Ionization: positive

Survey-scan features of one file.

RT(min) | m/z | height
16.29 | 511.513 | 1.6e1
16.29 | 650.662 | 4.5e1
16.29 | 581.587 | 3.7e1
16.29 | 599.529 | 2.6e1
16.29 | 541.559 | 1.9e1
16.29 | 679.694 | 1.6e1
16.30 | 614.561 | 3.9e1
16.30 | 662.658 | 3.8e1
16.30 | 528.557 | 2.0e1
16.30 | 424.367 | 1.8e1
16.30 | 556.589 | 1.7e1
16.30 | 102.132 | 1.5e1
16.31 | 646.641 | 4.5e1
16.31 | 560.514 | 4.1e1
16.31 | 485.379 | 2.8e1
16.31 | 684.658 | 2.1e1
16.32 | 607.295 | 5.6e1
16.32 | 554.568 | 4.5e1
16.32 | 536.518 | 3.9e1
16.32 | 623.640 | 2.8e1
16.32 | 217.108 | 2.5e1
16.32 | 545.487 | 2.3e1
16.32 | 525.517 | 2.1e1
16.32 | 331.211 | 1.4e1
16.32 | 501.367 | 1.4e1
16.33 | 616.576 | 3.9e1
16.33 | 577.557 | 3.8e1
16.33 | 630.594 | 3.4e1
16.33 | 401.292 | 3.0e1
16.33 | 688.674 | 2.7e1
16.33 | 587.535 | 2.3e1
16.33 | 523.499 | 2.2e1
16.33 | 682.645 | 2.0e1
16.33 | 514.541 | 1.5e1
16.34 | 604.585 | 5.8e1
16.34 | 634.632 | 5.5e1
16.34 | 608.612 | 5.3e1
16.34 | 597.619 | 2.8e1
16.34 | 572.512 | 2.2e1
16.34 | 698.657 | 1.7e1
16.35 | 666.683 | 3.1e1
16.35 | 575.543 | 2.9e1
16.35 | 663.471 | 2.1e1
16.35 | 673.650 | 1.9e1
16.35 | 223.992 | 1.6e1
16.35 | 571.477 | 1.4e1
16.35 | 632.627 | 4.4e1
16.35 | 547.500 | 2.4e1
16.35 | 925.644 | 2.1e1
16.35 | 250.184 | 1.6e1
16.35 | 145.963 | 1.5e1
16.36 | 616.588 | 4.4e1
16.36 | 603.557 | 3.0e1
16.36 | 429.334 | 2.2e1
16.36 | 497.482 | 1.8e1
16.36 | 273.177 | 1.7e1
16.36 | 627.570 | 1.4e1
16.37 | 576.551 | 4.6e1
16.37 | 607.597 | 4.4e1
16.37 | 881.618 | 3.5e1
16.37 | 637.638 | 2.8e1
16.37 | 539.550 | 2.7e1
16.37 | 103.962 | 2.6e1
16.37 | 546.508 | 2.1e1
16.37 | 186.988 | 1.9e1
16.37 | 704.712 | 1.6e1
16.38 | 568.586 | 5.8e1
16.38 | 538.534 | 5.4e1
16.38 | 520.494 | 2.2e1
16.38 | 718.717 | 2.1e1
16.39 | 590.562 | 5.8e1
16.39 | 146.985 | 4.5e1
16.39 | 660.646 | 4.1e1
16.39 | 676.686 | 2.7e1
16.39 | 705.695 | 1.7e1
16.39 | 526.431 | 1.6e1
16.40 | 592.581 | 6.4e1
16.40 | 582.597 | 5.6e1
16.40 | 646.627 | 5.1e1
16.40 | 622.629 | 4.8e1
16.40 | 638.661 | 3.9e1
16.40 | 563.531 | 3.2e1
16.40 | 406.340 | 3.0e1
16.40 | 512.526 | 2.7e1
16.40 | 642.589 | 2.7e1
16.40 | 480.460 | 1.4e1
16.40 | 624.646 | 4.2e1
16.40 | 579.574 | 3.9e1
16.40 | 558.511 | 2.6e1
16.40 | 613.554 | 2.3e1
16.40 | 657.593 | 1.9e1
16.41 | 576.554 | 5.4e1
16.41 | 605.587 | 3.6e1
16.41 | 630.586 | 3.5e1
16.41 | 837.596 | 3.4e1
16.41 | 549.527 | 2.3e1
16.41 | 506.470 | 2.2e1
16.41 | 715.195 | 1.9e1
16.41 | 751.528 | 1.7e1
16.42 | 538.544 | 4.5e1
16.42 | 644.609 | 4.5e1
16.42 | 540.556 | 3.9e1
16.42 | 508.478 | 2.3e1
16.42 | 544.497 | 1.8e1
16.42 | 763.529 | 1.8e1
16.42 | 584.486 | 1.7e1
16.42 | 327.260 | 1.7e1
16.42 | 336.322 | 1.7e1
16.42 | 529.433 | 1.5e1
16.42 | 528.540 | 1.5e1
16.43 | 562.536 | 4.5e1
16.43 | 574.541 | 3.4e1
16.43 | 654.634 | 3.0e1
16.43 | 385.298 | 2.7e1
16.43 | 647.637 | 2.2e1
16.43 | 689.681 | 1.7e1
16.43 | 453.791 | 1.6e1
16.43 | 728.715 | 1.6e1
16.43 | 335.287 | 1.5e1
16.43 | 703.689 | 1.4e1
16.44 | 664.679 | 3.8e1
16.44 | 581.590 | 3.5e1
16.44 | 702.700 | 2.1e1
16.44 | 556.582 | 1.8e1
16.44 | 170.104 | 1.6e1
16.44 | 794.573 | 1.4e1
16.45 | 678.686 | 3.3e1
16.45 | 686.654 | 2.9e1
16.45 | 140.999 | 2.6e1
16.45 | 487.372 | 2.3e1
16.45 | 561.517 | 2.2e1
16.46 | 608.621 | 5.6e1
16.46 | 644.622 | 4.1e1
16.46 | 652.677 | 3.3e1
16.46 | 589.553 | 3.3e1
16.46 | 642.607 | 2.5e1
16.46 | 626.573 | 2.5e1
16.46 | 656.616 | 2.3e1
16.46 | 489.363 | 1.9e1
16.46 | 519.469 | 1.3e1
16.46 | 749.547 | 4.7e1
16.46 | 758.597 | 2.0e1
16.46 | 484.396 | 1.9e1
16.46 | 527.543 | 1.6e1
16.47 | 568.586 | 5.5e1
16.47 | 605.582 | 2.9e1
16.47 | 661.643 | 2.5e1
16.47 | 498.508 | 2.2e1
16.47 | 532.490 | 1.7e1
16.48 | 538.535 | 4.9e1
16.48 | 646.619 | 3.9e1
16.48 | 619.585 | 2.6e1
16.48 | 583.609 | 2.2e1
16.48 | 651.666 | 2.0e1
16.48 | 443.340 | 1.8e1
16.48 | 533.370 | 1.7e1
16.48 | 629.590 | 1.7e1
16.48 | 142.103 | 1.5e1
16.48 | 186.984 | 1.4e1
16.49 | 590.574 | 5.7e1
16.49 | 676.675 | 3.6e1
16.49 | 621.609 | 3.4e1
16.49 | 644.612 | 3.4e1
16.49 | 243.889 | 1.9e1
16.50 | 606.604 | 6.3e1
16.50 | 612.199 | 5.9e1
16.50 | 620.615 | 5.4e1
16.50 | 705.533 | 4.7e1
16.50 | 618.608 | 4.5e1
16.50 | 813.527 | 3.8e1
16.50 | 658.628 | 3.7e1
16.50 | 588.551 | 3.6e1
16.50 | 700.688 | 2.3e1
16.50 | 391.288 | 1.9e1
16.50 | 100.509 | 1.8e1
16.50 | 730.742 | 1.4e1
16.51 | 700.569 | 5.1e1
16.51 | 401.292 | 3.0e1
16.51 | 694.713 | 1.7e1
16.51 | 397.327 | 1.5e1
16.51 | 139.993 | 2.8e1
16.51 | 613.188 | 2.4e1
16.51 | 667.687 | 1.9e1
16.51 | 485.367 | 1.6e1
16.52 | 624.644 | 4.6e1
16.52 | 661.491 | 3.6e1
16.52 | 625.209 | 2.9e1
16.52 | 547.499 | 2.8e1
16.52 | 217.109 | 2.6e1
16.52 | 429.332 | 2.5e1
16.52 | 542.574 | 2.2e1
16.52 | 136.026 | 1.9e1
16.52 | 661.655 | 1.5e1
16.53 | 552.551 | 5.6e1
16.53 | 564.559 | 4.9e1
16.53 | 604.593 | 4.5e1
16.53 | 646.629 | 4.1e1
16.53 | 589.542 | 3.0e1
16.53 | 609.631 | 2.5e1
16.53 | 714.685 | 1.7e1
16.54 | 624.208 | 6.3e1
16.54 | 656.572 | 4.7e1
16.54 | 618.596 | 4.6e1
16.54 | 581.585 | 3.1e1
16.54 | 406.336 | 2.9e1
16.54 | 599.541 | 2.0e1
16.54 | 533.482 | 1.9e1
16.54 | 705.707 | 1.6e1
16.54 | 519.456 | 1.6e1
16.55 | 574.532 | 3.6e1
16.55 | 562.543 | 3.6e1
16.55 | 638.226 | 1.8e1
16.55 | 658.524 | 1.8e1
16.55 | 415.309 | 1.5e1
16.56 | 592.583 | 5.9e1
16.56 | 540.555 | 3.5e1
16.56 | 567.571 | 3.1e1
16.56 | 534.505 | 2.7e1
16.57 | 578.564 | 5.4e1
16.57 | 624.200 | 4.7e1
16.57 | 522.512 | 3.0e1
16.57 | 413.284 | 2.9e1
16.57 | 645.616 | 2.4e1
16.57 | 643.604 | 2.2e1
16.57 | 640.226 | 1.4e1
16.57 | 610.630 | 4.7e1
16.57 | 588.556 | 3.8e1
16.57 | 313.242 | 3.6e1
16.57 | 584.619 | 2.6e1
16.57 | 537.510 | 2.3e1
16.57 | 571.491 | 1.6e1
16.58 | 553.558 | 3.5e1
16.58 | 549.516 | 2.7e1
16.58 | 494.475 | 2.3e1
16.58 | 704.695 | 2.0e1
16.58 | 141.002 | 1.8e1
16.58 | 582.482 | 1.7e1
16.59 | 524.519 | 3.7e1
16.59 | 674.665 | 3.4e1
16.59 | 635.625 | 3.0e1
16.59 | 658.638 | 2.1e1
16.59 | 556.453 | 1.8e1
16.59 | 407.334 | 1.6e1
16.60 | 566.575 | 5.1e1
16.60 | 636.645 | 4.8e1
16.60 | 554.563 | 4.8e1
16.60 | 599.517 | 2.3e1
16.60 | 569.585 | 2.1e1
16.60 | 763.526 | 1.9e1
16.60 | 520.482 | 1.8e1
16.60 | 484.495 | 1.4e1
16.61 | 564.553 | 6.0e1
16.61 | 606.596 | 5.9e1
16.61 | 576.549 | 4.2e1
16.61 | 660.638 | 3.7e1
16.61 | 385.297 | 3.5e1
16.61 | 605.587 | 3.0e1
16.61 | 529.431 | 2.9e1
16.61 | 103.958 | 2.7e1
16.61 | 429.322 | 2.3e1
16.61 | 631.593 | 1.9e1
16.61 | 518.467 | 1.5e1
16.62 | 608.615 | 6.0e1
16.62 | 590.567 | 5.1e1
16.62 | 634.632 | 4.8e1
16.62 | 182.193 | 4.4e1
16.62 | 338.352 | 4.1e1
16.62 | 602.569 | 4.0e1
16.62 | 445.326 | 3.4e1
16.62 | 621.620 | 3.0e1
16.62 | 539.546 | 2.7e1
16.62 | 546.500 | 2.6e1
16.62 | 611.634 | 1.8e1
16.62 | 559.496 | 1.7e1
16.62 | 149.938 | 1.5e1
16.62 | 146.986 | 3.9e1
16.62 | 663.482 | 3.2e1
16.62 | 441.352 | 2.9e1
16.62 | 623.624 | 2.8e1
16.62 | 445.315 | 2.6e1
16.62 | 670.634 | 2.3e1
16.62 | 537.525 | 2.2e1
16.62 | 629.583 | 2.2e1
16.62 | 615.559 | 2.1e1
16.62 | 507.473 | 1.4e1
16.62 | 380.339 | 1.4e1
16.63 | 596.605 | 4.9e1
16.63 | 562.537 | 4.7e1
16.63 | 688.683 | 2.6e1
16.63 | 583.599 | 2.3e1
16.63 | 542.556 | 2.0e1
16.63 | 489.340 | 2.0e1
16.63 | 555.565 | 1.7e1
16.63 | 702.529 | 1.4e1
16.64 | 604.585 | 4.9e1
16.64 | 638.661 | 3.9e1
16.64 | 536.517 | 3.5e1
16.65 | 522.505 | 2.7e1
16.65 | 665.679 | 1.7e1
16.66 | 487.369 | 2.3e1
16.66 | 693.708 | 1.7e1
16.66 | 457.353 | 1.5e1
16.67 | 261.148 | 3.5e1
16.67 | 720.723 | 1.7e1
16.68 | 167.037 | 6.0e1
16.68 | 590.577 | 4.3e1
16.68 | 436.351 | 4.3e1
16.68 | 632.618 | 4.3e1
16.68 | 664.664 | 3.1e1
16.68 | 565.549 | 2.9e1
16.68 | 539.545 | 2.2e1
16.68 | 677.682 | 1.8e1
16.68 | 112.091 | 1.8e1
16.68 | 498.494 | 1.7e1
16.68 | 667.699 | 1.5e1
16.68 | 702.682 | 2.0e1
16.68 | 698.652 | 1.5e1
16.69 | 783.583 | 5.6e1
16.69 | 566.566 | 5.6e1
16.69 | 662.665 | 4.0e1
16.69 | 401.300 | 3.5e1
16.69 | 784.607 | 3.2e1
16.69 | 623.637 | 2.7e1
16.69 | 506.470 | 1.6e1
16.70 | 313.245 | 2.9e1
16.70 | 569.585 | 2.2e1
16.70 | 575.538 | 2.2e1
16.70 | 341.270 | 2.1e1
16.70 | 679.693 | 1.8e1
16.71 | 602.564 | 4.3e1
16.71 | 610.625 | 3.8e1
16.71 | 614.556 | 3.2e1
16.71 | 355.276 | 1.8e1
16.71 | 498.502 | 1.7e1
16.71 | 215.126 | 1.6e1
16.71 | 484.394 | 1.6e1
16.72 | 577.552 | 3.9e1
16.72 | 539.533 | 2.7e1
16.72 | 706.735 | 2.4e1
16.72 | 615.576 | 2.1e1
16.72 | 492.456 | 2.0e1
16.72 | 543.449 | 1.8e1
16.72 | 519.474 | 1.3e1
16.73 | 596.615 | 4.9e1
16.73 | 646.625 | 4.5e1
16.73 | 103.957 | 2.7e1
16.73 | 443.343 | 2.2e1
16.73 | 494.476 | 2.0e1
16.73 | 751.515 | 1.9e1
16.73 | 598.524 | 1.8e1
16.73 | 399.319 | 3.4e1
16.73 | 619.596 | 3.2e1
16.73 | 560.522 | 2.7e1
16.73 | 532.496 | 1.7e1
16.73 | 495.463 | 1.4e1
16.74 | 562.528 | 4.2e1
16.74 | 575.414 | 2.3e1
16.75 | 607.593 | 4.0e1
16.75 | 664.680 | 3.5e1
16.75 | 526.537 | 3.1e1
16.75 | 546.506 | 2.4e1
16.75 | 445.317 | 2.2e1
16.75 | 521.495 | 2.1e1
16.75 | 466.422 | 1.8e1
16.75 | 696.677 | 1.5e1
16.75 | 380.342 | 1.4e1
16.76 | 650.657 | 4.1e1
16.76 | 574.518 | 3.2e1
16.76 | 553.546 | 3.2e1
16.76 | 549.512 | 2.3e1
16.77 | 578.575 | 6.4e1
16.77 | 616.595 | 3.7e1
16.77 | 631.596 | 2.7e1
16.77 | 599.529 | 2.7e1
16.77 | 597.625 | 1.9e1
16.77 | 504.454 | 1.5e1
16.78 | 594.600 | 6.5e1
16.78 | 622.632 | 5.3e1
16.78 | 524.523 | 3.4e1
16.78 | 609.616 | 3.3e1
16.78 | 454.372 | 1.7e1
16.79 | 592.591 | 6.4e1
16.79 | 565.553 | 3.5e1
16.79 | 589.543 | 2.9e1
16.79 | 674.660 | 4.3e1
16.79 | 357.263 | 4.1e1
16.80 | 550.538 | 4.4e1
16.80 | 536.518 | 3.5e1
16.80 | 561.506 | 3.1e1
16.80 | 633.622 | 3.0e1
16.80 | 623.641 | 2.6e1
16.80 | 556.581 | 2.2e1
16.80 | 519.458 | 1.9e1
16.80 | 570.610 | 1.6e1
16.81 | 605.576 | 3.8e1
16.81 | 587.529 | 2.9e1
16.81 | 658.642 | 2.9e1
16.81 | 443.334 | 2.8e1
16.81 | 666.704 | 2.7e1
16.81 | 523.500 | 2.4e1
